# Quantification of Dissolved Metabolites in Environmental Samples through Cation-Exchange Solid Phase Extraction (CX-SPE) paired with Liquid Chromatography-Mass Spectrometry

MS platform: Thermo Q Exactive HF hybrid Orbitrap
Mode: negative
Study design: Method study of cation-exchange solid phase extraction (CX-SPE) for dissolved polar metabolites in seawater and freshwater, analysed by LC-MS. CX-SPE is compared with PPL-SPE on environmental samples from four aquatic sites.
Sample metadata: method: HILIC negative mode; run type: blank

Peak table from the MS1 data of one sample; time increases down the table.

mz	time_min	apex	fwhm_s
231.944	5.24	8.5e4	16
223.872	5.24	8.0e4	16
141.001	5.25	1.6e5	139
215.997	5.25	1.3e5	6
167.053	5.25	1.3e5	24
227.164	5.25	1.3e5	17
479.104	5.25	9.2e4	15
88.003	5.25	7.2e4	11
61.978	5.27	3.4e5	6
112.998	5.27	1.1e5	16
134.894	5.27	8.7e4	20
101.980	5.27	7.5e4	15
184.109	5.28	8.3e4	46
182.021	5.28	8.2e4	5
241.218	5.28	5.0e4	26
235.954	5.30	3.5e5	8
190.002	5.31	2.7e5	22
79.956	5.31	2.0e5	49
313.932	5.31	1.3e5	13
174.495	5.35	1.0e5	10
136.103	5.35	9.1e4	7
173.026	5.35	5.4e4	13
159.067	5.36	2.7e5	10
390.176	5.36	1.5e5	13
79.029	5.36	1.0e5	9
108.039	5.36	6.8e4	9
158.072	5.36	6.3e4	7
132.867	5.36	6.0e4	6
135.030	5.36	5.1e4	8
137.940	5.38	2.3e5	197
61.116	5.38	1.6e5	6
204.089	5.38	4.9e4	15
275.093	5.38	4.3e4	33
201.510	5.39	9.4e4	18
212.878	5.39	5.0e4	5
201.069	5.39	4.6e4	8
114.068	5.39	4.5e4	10
117.055	5.41	1.2e5	31
172.122	5.41	1.1e5	13
237.090	5.41	5.7e4	8
117.045	5.41	5.3e4	8
190.503	5.41	4.6e4	8
108.045	5.41	4.3e4	24
228.034	5.44	5.1e4	7
123.067	5.45	1.7e5	10
133.065	5.45	6.7e4	24
199.007	5.45	4.5e4	13
147.067	5.47	2.9e5	10
227.161	5.47	4.8e4	20
155.946	5.47	4.6e4	6
94.962	5.47	4.1e4	35
61.001	5.49	2.9e5	6
187.007	5.50	3.5e5	14
183.008	5.50	1.3e5	19
328.156	5.50	5.5e4	30
113.060	5.50	4.6e4	49
126.904	5.50	4.4e4	50
84.027	5.53	6.8e4	14
138.030	5.53	6.4e4	16
170.046	5.53	4.8e4	13
164.046	5.55	6.8e4	15
140.046	5.56	5.0e4	18
167.053	5.60	1.3e5	6
165.040	5.60	5.3e4	38
207.050	5.60	4.1e4	8
161.035	5.64	6.0e4	30
170.101	5.64	4.2e4	23
198.078	5.66	3.5e5	4
175.062	5.66	3.4e5	5
135.067	5.66	3.4e5	6
96.056	5.66	3.3e5	4
146.072	5.66	3.3e5	4
162.067	5.66	3.3e5	4
108.019	5.66	3.2e5	4
93.008	5.66	3.2e5	6
189.078	5.66	3.2e5	5
162.078	5.66	3.1e5	4
173.083	5.66	3.1e5	4
116.025	5.66	2.9e5	5
134.072	5.66	2.6e5	4
161.083	5.66	2.5e5	4
149.046	5.66	2.5e5	11
121.040	5.66	2.4e5	10
89.014	5.66	2.3e5	4
187.062	5.66	2.3e5	7
184.062	5.66	2.3e5	4
160.051	5.66	2.2e5	4
79.956	5.66	2.1e5	13
104.024	5.66	2.1e5	5
185.083	5.66	2.1e5	4
173.046	5.66	1.9e5	10
216.089	5.66	1.9e5	5
119.061	5.66	1.8e5	5
135.056	5.66	1.7e5	4
133.040	5.66	1.7e5	4
69.008	5.66	1.7e5	7
94.029	5.66	1.6e5	6
183.067	5.66	1.6e5	4
158.047	5.66	1.6e5	5
161.046	5.66	1.5e5	5
